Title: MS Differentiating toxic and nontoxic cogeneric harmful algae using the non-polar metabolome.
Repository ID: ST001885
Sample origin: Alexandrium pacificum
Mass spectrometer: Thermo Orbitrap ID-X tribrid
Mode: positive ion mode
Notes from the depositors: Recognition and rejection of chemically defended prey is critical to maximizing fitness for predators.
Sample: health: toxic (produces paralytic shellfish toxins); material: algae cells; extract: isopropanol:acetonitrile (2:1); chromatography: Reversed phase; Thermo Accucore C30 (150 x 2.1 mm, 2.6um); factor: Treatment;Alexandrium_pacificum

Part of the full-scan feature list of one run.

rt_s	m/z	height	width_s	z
381	660.556	1.2e6	6	1
381	769.607	5.7e5	6	1
382	480.514	4.9e5	6	1
383	1034.802	8.4e5	7	1
383	830.687	7.5e5	4	1
384	883.585	1.4e6	4	1
384	948.708	7.6e5	4	1
384	906.661	3.0e6	4	1
384	747.625	1.9e6	6	1
384	866.630	1.6e6	4	1
384	1254.866	9.4e5	4	1
384	672.593	9.3e5	4	1
384	962.723	4.8e5	4	1
385	967.579	3.5e6	3	1
385	842.687	6.8e5	6	1
385	1054.684	5.6e5	4	1
385	1092.738	2.6e6	4	1
385	1046.744	9.1e5	18	1
385	1022.744	8.1e5	14	1
385	712.609	7.4e5	5	1
385	1070.823	6.7e5	3	1
386	880.724	8.5e5	4	1
386	990.739	7.9e5	5	1
386	776.724	7.2e5	4	1
386	952.703	7.1e5	5	1
386	1060.818	7.1e5	4	1
386	788.661	5.0e5	4	1
386	697.586	2.6e6	4	1
386	720.662	1.9e6	3	1
386	854.630	1.6e6	6	1
386	762.708	1.3e6	4	1
386	857.648	8.9e5	4	1
386	964.724	8.3e5	9	1
386	883.664	7.6e5	4	1
386	1048.818	5.9e5	7	-
386	894.718	5.9e5	5	-
387	1094.754	3.5e6	4	1
387	832.241	1.9e6	4	1
387	723.601	1.7e6	4	1
387	852.693	1.3e6	4	1
387	746.677	1.0e6	4	1
387	810.625	8.4e5	5	1
387	788.724	8.4e5	4	1
387	878.708	8.3e5	4	1
387	659.483	5.1e5	4	1
388	1155.047	1.4e6	3	1
388	960.786	1.1e6	4	1
388	974.802	6.0e5	9	1
388	877.653	5.6e5	4	1
388	918.739	5.4e5	3	-
388	1028.734	4.8e5	6	1
388	701.619	4.1e6	4	1
388	872.698	2.1e6	5	1
388	551.503	1.9e6	4	1
388	904.703	9.4e5	7	-
388	738.624	5.8e5	6	1
389	890.708	2.8e6	4	1
389	1181.063	2.8e6	3	1
389	920.698	1.2e6	8	1
389	597.648	1.2e6	2	1
389	903.691	6.5e5	9	-
389	680.583	5.2e5	3	1
389	1207.078	3.1e6	3	1
389	946.713	1.5e6	16	1
389	896.698	1.5e6	5	1
389	313.274	1.3e6	5	1
389	864.693	1.0e6	8	1
389	595.530	7.1e5	3	1
389	899.818	6.2e5	3	1
389	820.666	5.8e5	3	1
389	812.619	5.3e5	4	1
389	1002.833	5.3e5	3	1
390	922.714	3.6e6	9	1
390	371.316	2.0e6	8	-
390	1104.063	1.3e6	3	1
390	525.488	1.1e6	4	1
390	339.289	9.8e5	3	1
390	542.514	9.4e5	4	1
390	640.588	8.1e5	4	1
390	554.598	7.6e5	3	1
390	767.638	7.0e5	2	-
390	1338.081	6.9e5	3	1
390	642.525	6.6e5	6	-
390	710.593	6.4e5	4	1
390	974.744	6.3e5	8	-
390	685.499	6.3e5	5	1
390	743.559	3.5e6	4	1
390	610.661	3.4e6	4	1
390	1010.802	2.0e6	4	1
390	1024.818	1.2e6	5	1
390	902.687	8.6e5	14	-
390	968.755	7.8e5	3	1
390	736.609	6.6e5	5	1
391	535.556	1.6e6	4	1
391	643.527	9.6e5	5	1
391	790.656	8.9e5	6	1
391	638.572	3.2e6	4	1
391	648.593	2.2e6	4	1
391	730.598	9.8e5	4	1
391	838.677	9.5e5	3	1
